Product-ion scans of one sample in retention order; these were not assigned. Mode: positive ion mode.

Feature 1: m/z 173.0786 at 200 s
84.963, 7; 97.101, 10; 104.010, 9; 115.079, 8; 132.002, 22; 139.079, 9; 144.976, 7; 149.942, 23; 150.014, 100; 151.016, 7; 151.983, 6; 163.001, 9; 165.004, 12; 168.025, 11; 168.949, 7; 173.075, 86

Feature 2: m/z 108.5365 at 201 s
77.998, 29; 87.004, 100; 94.968, 34; 95.006, 36; 96.009, 79; 104.016, 21; 105.015, 33

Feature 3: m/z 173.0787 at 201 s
84.959, 10; 88.016, 8; 105.035, 7; 126.028, 16; 130.990, 7; 131.930, 13; 132.006, 28; 143.998, 9; 148.978, 9; 149.096, 6; 149.941, 17; 150.012, 77; 151.939, 5; 152.187, 5; 154.940, 11; 162.008, 10; 173.078, 100

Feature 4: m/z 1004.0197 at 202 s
156.046, 10; 364.368, 14; 377.422, 11; 426.842, 10; 512.062, 11; 543.784, 8; 658.836, 8; 724.905, 8; 725.505, 11; 746.656, 9; 753.710, 10; 753.847, 8; 754.327, 9; 808.811, 13; 820.891, 8; 827.831, 11; 836.853, 9; 864.307, 9; 910.705, 8; 943.864, 10; 943.990, 100; 945.002, 21

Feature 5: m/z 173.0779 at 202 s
84.959, 11; 85.937, 8; 87.044, 10; 95.082, 8; 102.969, 8; 114.963, 5; 132.003, 24; 137.011, 9; 142.965, 6; 149.928, 8; 150.015, 100; 154.163, 8; 159.171, 7; 161.999, 9; 163.008, 18; 167.950, 5; 173.078, 94

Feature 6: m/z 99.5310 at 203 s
79.018, 39; 87.005, 63; 87.057, 35; 96.006, 100

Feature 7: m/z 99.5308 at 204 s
77.997, 27; 87.004, 100; 88.024, 92; 96.010, 75; 97.033, 34

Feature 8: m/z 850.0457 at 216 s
245.942, 5; 275.968, 4; 339.934, 3; 359.940, 4; 398.983, 4; 409.917, 3; 423.820, 3; 451.956, 3; 460.999, 3; 543.959, 5; 563.963, 8; 577.939, 3; 583.982, 4; 587.191, 3; 635.672, 3; 675.933, 4; 675.974, 15; 677.979, 3; 808.000, 100; 809.003, 17; 818.727, 3; 850.055, 37

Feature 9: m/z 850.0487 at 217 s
183.115, 3; 299.932, 10; 308.966, 4; 310.985, 5; 431.947, 3; 471.971, 4; 527.022, 4; 583.972, 4; 631.322, 4; 635.953, 4; 675.981, 9; 719.795, 4; 807.755, 4; 807.874, 4; 807.999, 100; 808.319, 3; 808.916, 3; 809.003, 17; 809.284, 3; 810.013, 6; 846.072, 5; 850.042, 40

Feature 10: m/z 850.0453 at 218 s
328.965, 5; 359.953, 3; 417.812, 3; 469.800, 3; 471.289, 3; 543.951, 4; 563.964, 9; 616.463, 3; 633.281, 3; 655.973, 5; 657.883, 3; 675.988, 9; 676.894, 3; 707.948, 3; 723.132, 3; 808.004, 100; 808.999, 24; 809.996, 6; 811.252, 3; 843.747, 3; 847.632, 3; 850.047, 40

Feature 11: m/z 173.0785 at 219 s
80.992, 6; 96.047, 6; 111.081, 9; 113.092, 8; 122.012, 4; 126.989, 10; 127.049, 8; 132.005, 18; 136.928, 4; 139.114, 12; 143.999, 16; 146.982, 12; 148.017, 9; 149.028, 10; 150.016, 39; 155.110, 9; 167.955, 9; 173.079, 100

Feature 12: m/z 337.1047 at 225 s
108.061, 6; 140.064, 4; 151.102, 5; 155.002, 4; 193.984, 5; 221.114, 4; 227.037, 5; 262.974, 4; 264.003, 4; 289.103, 5; 295.201, 4; 300.001, 5; 303.953, 6; 304.063, 7; 307.027, 4; 309.890, 4; 311.008, 4; 317.174, 6; 319.296, 5; 331.215, 4; 335.090, 4; 337.103, 100

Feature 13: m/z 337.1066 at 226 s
85.102, 12; 89.058, 7; 145.100, 12; 165.978, 11; 193.001, 8; 198.131, 13; 211.007, 5; 224.932, 6; 225.037, 6; 231.001, 15; 233.114, 9; 243.008, 7; 253.090, 5; 255.013, 12; 255.997, 9; 263.104, 8; 271.210, 8; 285.018, 13; 294.841, 6; 304.986, 10; 313.024, 10; 337.105, 100

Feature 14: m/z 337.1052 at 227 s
131.002, 8; 132.938, 6; 143.021, 6; 143.111, 7; 149.017, 6; 201.045, 10; 218.979, 8; 220.971, 6; 239.039, 7; 247.083, 6; 263.993, 6; 273.025, 8; 278.225, 6; 281.862, 6; 295.108, 6; 310.087, 6; 316.017, 7; 324.271, 9; 331.174, 10; 331.209, 11; 335.181, 6; 337.103, 100

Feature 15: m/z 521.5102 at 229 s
185.940, 10; 186.959, 11; 221.864, 10; 247.931, 23; 255.929, 10; 290.922, 11; 292.987, 35; 330.982, 16; 348.682, 12; 363.791, 12; 393.011, 15; 407.263, 12; 442.492, 19; 456.020, 15; 460.733, 13; 488.475, 34; 498.440, 12; 498.495, 29; 507.500, 100; 508.189, 14; 511.205, 11; 514.995, 13

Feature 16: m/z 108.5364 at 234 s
87.003, 93; 90.946, 44; 100.946, 63; 102.097, 100; 105.016, 88

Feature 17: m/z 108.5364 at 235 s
87.003, 20; 89.512, 8; 95.015, 16; 97.514, 7; 97.997, 7; 98.512, 100; 100.271, 3; 106.520, 4

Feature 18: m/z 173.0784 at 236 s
84.959, 5; 87.991, 9; 99.003, 8; 104.000, 6; 124.051, 8; 125.054, 10; 128.987, 9; 132.004, 5; 132.889, 5; 141.044, 8; 149.942, 25; 150.015, 100; 158.074, 10; 173.078, 93

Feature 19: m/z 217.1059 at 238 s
79.053, 8; 154.938, 7; 157.047, 8; 157.126, 5; 158.037, 10; 159.958, 9; 174.949, 7; 176.929, 5; 177.010, 5; 178.040, 8; 178.195, 4; 190.962, 6; 193.005, 23; 211.010, 6; 217.105, 100

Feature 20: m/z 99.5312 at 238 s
87.008, 42; 88.021, 66; 96.005, 100; 97.029, 73

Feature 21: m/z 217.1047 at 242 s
74.932, 7; 80.948, 8; 100.991, 7; 105.032, 9; 131.004, 7; 132.984, 11; 146.987, 8; 149.011, 6; 151.908, 6; 151.938, 13; 157.043, 6; 164.903, 6; 165.009, 17; 174.977, 12; 192.982, 10; 195.019, 6; 195.962, 9; 196.012, 6; 197.012, 13; 211.012, 5; 215.021, 6; 217.104, 100

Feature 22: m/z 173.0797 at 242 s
109.098, 7; 122.019, 4; 125.986, 10; 128.992, 10; 130.009, 6; 131.929, 13; 132.005, 14; 133.922, 5; 141.003, 5; 143.993, 5; 149.940, 11; 149.992, 12; 150.015, 35; 150.905, 9; 151.014, 7; 151.931, 8; 154.951, 7; 167.948, 7; 173.079, 100

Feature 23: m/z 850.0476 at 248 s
228.899, 4; 236.955, 4; 266.932, 6; 292.086, 3; 292.111, 4; 357.947, 4; 372.001, 4; 391.945, 3; 398.890, 3; 505.178, 4; 552.002, 5; 563.965, 4; 578.091, 3; 595.984, 3; 641.394, 3; 657.329, 4; 675.973, 14; 695.994, 3; 793.789, 3; 807.998, 100; 808.993, 14; 850.044, 29

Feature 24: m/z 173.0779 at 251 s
84.959, 8; 97.966, 10; 122.022, 8; 125.985, 10; 131.003, 11; 132.007, 21; 148.981, 8; 149.942, 36; 150.015, 100; 151.017, 10; 155.123, 7; 156.095, 14; 159.066, 14; 160.154, 5; 160.973, 10; 162.010, 9; 167.948, 10; 168.000, 15; 173.078, 47

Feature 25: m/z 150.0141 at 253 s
119.013, 16; 128.024, 24; 128.985, 11; 131.091, 11; 132.003, 7; 136.067, 12; 139.040, 10; 139.114, 9; 142.059, 18; 148.041, 15; 150.014, 100

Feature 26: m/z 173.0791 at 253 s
90.901, 5; 119.004, 12; 122.018, 17; 131.932, 16; 132.004, 11; 149.941, 34; 150.015, 34; 155.106, 8; 164.949, 8; 166.971, 12; 169.950, 6; 173.079, 100

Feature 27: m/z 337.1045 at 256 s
80.946, 8; 151.097, 8; 152.991, 9; 183.020, 5; 184.894, 6; 204.055, 8; 205.063, 7; 209.034, 7; 220.874, 11; 225.037, 7; 239.915, 8; 244.994, 7; 254.183, 7; 272.860, 5; 295.906, 8; 310.870, 7; 312.989, 9; 316.993, 6; 320.986, 5; 335.139, 6; 335.178, 8; 337.105, 100

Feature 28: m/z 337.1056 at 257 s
83.049, 10; 136.004, 10; 176.888, 7; 209.992, 8; 216.916, 7; 216.993, 7; 229.000, 9; 261.963, 12; 268.078, 17; 275.153, 9; 278.912, 7; 286.962, 7; 291.944, 12; 295.953, 12; 297.023, 7; 304.967, 8; 314.984, 9; 315.006, 8; 331.196, 6; 332.215, 8; 334.993, 7; 337.104, 100

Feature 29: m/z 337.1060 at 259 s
128.984, 5; 160.941, 6; 183.216, 5; 196.091, 5; 206.994, 6; 211.151, 11; 250.957, 4; 255.044, 6; 267.916, 7; 278.222, 5; 279.031, 5; 282.127, 9; 286.940, 7; 291.078, 5; 296.107, 5; 304.915, 5; 309.091, 6; 313.914, 5; 315.960, 5; 318.100, 8; 329.976, 5; 337.105, 100

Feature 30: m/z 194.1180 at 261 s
98.988, 13; 108.960, 11; 116.999, 9; 117.091, 8; 128.979, 13; 131.001, 10; 134.999, 7; 135.041, 12; 147.952, 18; 164.987, 10; 165.007, 9; 166.015, 12; 167.021, 14; 170.910, 10; 176.030, 8; 177.027, 8; 177.052, 14; 180.021, 13; 183.023, 14; 187.000, 7; 190.963, 9; 194.119, 100

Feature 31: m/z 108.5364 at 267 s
86.007, 75; 95.012, 50; 96.011, 100; 98.997, 55

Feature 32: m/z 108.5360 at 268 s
95.010, 13; 96.009, 100; 104.016, 29

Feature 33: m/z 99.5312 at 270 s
79.016, 33; 83.085, 27; 87.003, 65; 88.025, 18; 89.104, 17; 96.010, 100; 97.026, 69

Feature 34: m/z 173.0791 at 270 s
122.021, 16; 122.061, 8; 132.005, 6; 146.999, 7; 149.939, 13; 150.013, 76; 167.953, 11; 168.021, 6; 173.078, 100

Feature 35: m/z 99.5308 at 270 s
82.948, 31; 86.998, 100; 88.022, 97; 96.008, 31

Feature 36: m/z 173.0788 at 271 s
90.904, 11; 102.974, 13; 122.024, 15; 131.929, 25; 132.003, 12; 133.928, 12; 138.989, 7; 149.941, 28; 150.017, 64; 154.936, 10; 155.025, 10; 156.009, 8; 167.950, 17; 173.078, 100

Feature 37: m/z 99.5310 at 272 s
83.084, 14; 87.002, 81; 88.023, 47; 95.985, 10; 96.009, 100; 96.085, 16; 97.012, 25

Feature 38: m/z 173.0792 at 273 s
90.906, 8; 122.019, 16; 131.930, 9; 132.004, 25; 143.994, 7; 145.022, 10; 148.996, 7; 149.941, 34; 150.016, 79; 150.165, 7; 151.021, 12; 151.938, 15; 151.977, 4; 161.043, 10; 166.044, 6; 167.950, 14; 168.908, 8; 168.956, 8; 173.081, 100

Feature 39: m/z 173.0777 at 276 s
78.997, 5; 89.060, 8; 110.081, 7; 115.048, 4; 122.018, 6; 130.041, 6; 131.930, 15; 132.002, 19; 136.928, 5; 148.974, 10; 149.939, 3; 150.014, 31; 158.022, 7; 162.006, 4; 167.022, 7; 167.952, 7; 173.081, 100

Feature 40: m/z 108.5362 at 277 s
81.024, 17; 86.007, 35; 87.003, 100; 95.013, 25; 96.011, 35; 105.015, 27

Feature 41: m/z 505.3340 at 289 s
131.050, 6; 168.857, 6; 202.851, 5; 229.941, 7; 266.955, 7; 275.935, 6; 276.881, 8; 284.933, 6; 292.948, 10; 306.959, 5; 343.683, 7; 344.155, 5; 352.929, 5; 355.429, 5; 406.907, 5; 445.083, 5; 449.888, 6; 451.996, 9; 458.012, 5; 475.076, 9; 477.504, 7; 505.334, 100

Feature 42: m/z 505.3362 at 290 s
80.939, 3; 140.059, 2; 184.943, 3; 218.036, 3; 284.868, 3; 300.036, 2; 309.000, 2; 338.879, 2; 349.917, 2; 370.987, 3; 378.982, 3; 397.479, 3; 405.027, 3; 415.658, 3; 456.821, 2; 466.988, 3; 468.507, 3; 476.012, 2; 490.404, 3; 498.267, 2; 503.314, 4; 505.337, 100

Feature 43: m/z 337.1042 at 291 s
99.985, 10; 119.011, 8; 151.096, 8; 189.076, 11; 191.147, 9; 226.048, 10; 244.907, 9; 264.963, 10; 272.016, 8; 276.979, 11; 277.160, 15; 288.964, 11; 289.008, 10; 294.999, 13; 300.966, 9; 312.953, 11; 314.969, 9; 319.282, 17; 332.213, 9; 335.213, 9; 335.276, 9; 337.105, 100

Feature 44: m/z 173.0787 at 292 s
122.021, 14; 126.996, 7; 131.975, 10; 143.992, 9; 150.013, 38; 153.961, 8; 162.005, 4; 168.023, 7; 169.992, 11; 173.078, 100

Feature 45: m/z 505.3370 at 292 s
112.960, 7; 163.029, 10; 224.976, 6; 230.068, 11; 266.075, 7; 280.034, 7; 300.968, 8; 328.818, 8; 337.107, 11; 341.778, 6; 366.886, 9; 374.985, 7; 382.006, 11; 394.944, 9; 395.098, 9; 419.030, 7; 427.259, 7; 434.952, 9; 437.114, 7; 445.030, 7; 462.096, 7; 505.334, 100

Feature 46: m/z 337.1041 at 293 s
84.963, 10; 111.078, 10; 142.014, 12; 201.031, 11; 201.990, 10; 219.098, 9; 246.901, 9; 255.138, 7; 265.128, 9; 266.013, 9; 268.014, 12; 292.913, 13; 294.956, 9; 296.269, 7; 299.083, 7; 302.952, 10; 306.070, 10; 313.126, 9; 331.208, 14; 335.182, 11; 335.219, 16; 337.102, 100

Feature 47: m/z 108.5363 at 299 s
76.999, 24; 87.004, 53; 95.011, 22; 96.009, 100; 98.016, 17; 105.032, 23

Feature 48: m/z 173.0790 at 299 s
84.958, 12; 88.014, 11; 99.004, 7; 104.014, 9; 108.989, 7; 112.008, 8; 121.000, 15; 131.930, 19; 132.007, 21; 143.972, 6; 149.888, 8; 149.938, 13; 150.014, 75; 151.936, 9; 151.985, 8; 167.955, 5; 168.031, 20; 173.079, 100

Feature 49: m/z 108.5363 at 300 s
87.006, 70; 95.876, 32; 96.009, 100; 96.039, 40; 97.011, 51

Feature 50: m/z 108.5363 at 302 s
79.018, 7; 97.514, 15; 98.512, 100; 98.976, 7; 99.024, 11; 106.516, 9

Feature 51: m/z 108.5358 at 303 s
86.004, 14; 86.994, 15; 89.507, 18; 97.513, 11; 98.512, 100; 106.524, 17

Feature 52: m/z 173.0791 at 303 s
85.066, 10; 95.048, 9; 97.989, 5; 104.009, 7; 123.015, 6; 124.024, 6; 131.931, 6; 132.003, 19; 148.966, 6; 149.016, 12; 149.937, 13; 150.016, 100; 150.883, 7; 151.008, 8; 153.091, 8; 154.036, 4; 154.963, 6; 156.067, 7; 157.973, 7; 167.950, 14; 173.076, 63

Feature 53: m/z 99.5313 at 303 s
87.004, 88; 88.021, 24; 96.010, 100; 97.028, 90

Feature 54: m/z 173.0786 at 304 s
97.008, 4; 125.982, 3; 130.040, 4; 131.926, 6; 132.000, 3; 132.064, 6; 144.085, 7; 149.843, 8; 149.944, 12; 150.012, 18; 151.941, 4; 157.087, 5; 157.999, 8; 162.096, 6; 165.008, 5; 169.984, 5; 173.079, 100

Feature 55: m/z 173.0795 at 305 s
80.994, 6; 82.024, 8; 117.069, 7; 120.935, 6; 122.019, 7; 128.974, 6; 131.930, 8; 132.003, 21; 149.941, 13; 149.982, 6; 150.017, 71; 157.083, 6; 168.029, 5; 170.084, 9; 173.078, 100

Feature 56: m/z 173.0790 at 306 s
84.957, 5; 119.003, 5; 122.019, 7; 130.040, 7; 131.932, 8; 132.005, 13; 146.083, 8; 148.978, 9; 149.916, 5; 149.942, 11; 149.975, 8; 149.992, 8; 150.014, 55; 151.010, 3; 151.943, 6; 154.940, 5; 155.105, 6; 158.045, 7; 167.941, 6; 173.080, 100

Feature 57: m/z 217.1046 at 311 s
115.036, 10; 118.962, 5; 137.925, 9; 152.899, 8; 158.153, 12; 159.055, 10; 169.990, 8; 174.947, 9; 183.018, 19; 189.004, 11; 194.042, 11; 197.017, 12; 207.057, 9; 210.972, 8; 211.013, 17; 212.017, 12; 212.931, 6; 213.011, 8; 217.106, 100

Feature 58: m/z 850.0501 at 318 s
157.134, 4; 175.988, 5; 191.020, 5; 218.044, 3; 236.961, 5; 260.161, 3; 319.931, 6; 335.887, 5; 338.951, 4; 341.925, 5; 386.132, 3; 406.959, 4; 449.237, 4; 563.958, 4; 583.975, 4; 626.848, 5; 675.983, 20; 693.991, 5; 801.324, 4; 808.001, 100; 808.999, 14; 850.052, 44

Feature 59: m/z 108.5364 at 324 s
86.013, 53; 87.006, 100; 96.010, 40; 105.027, 55

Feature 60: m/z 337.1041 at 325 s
235.083, 6; 235.126, 8; 245.993, 6; 256.922, 9; 262.158, 9; 264.888, 7; 265.174, 9; 279.230, 4; 284.966, 10; 307.102, 8; 319.277, 9; 325.083, 11; 331.209, 15; 333.922, 4; 335.178, 4; 337.105, 100

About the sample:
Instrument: maXis
Run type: blank
Dataset: CalTech murine model autism study
Accession: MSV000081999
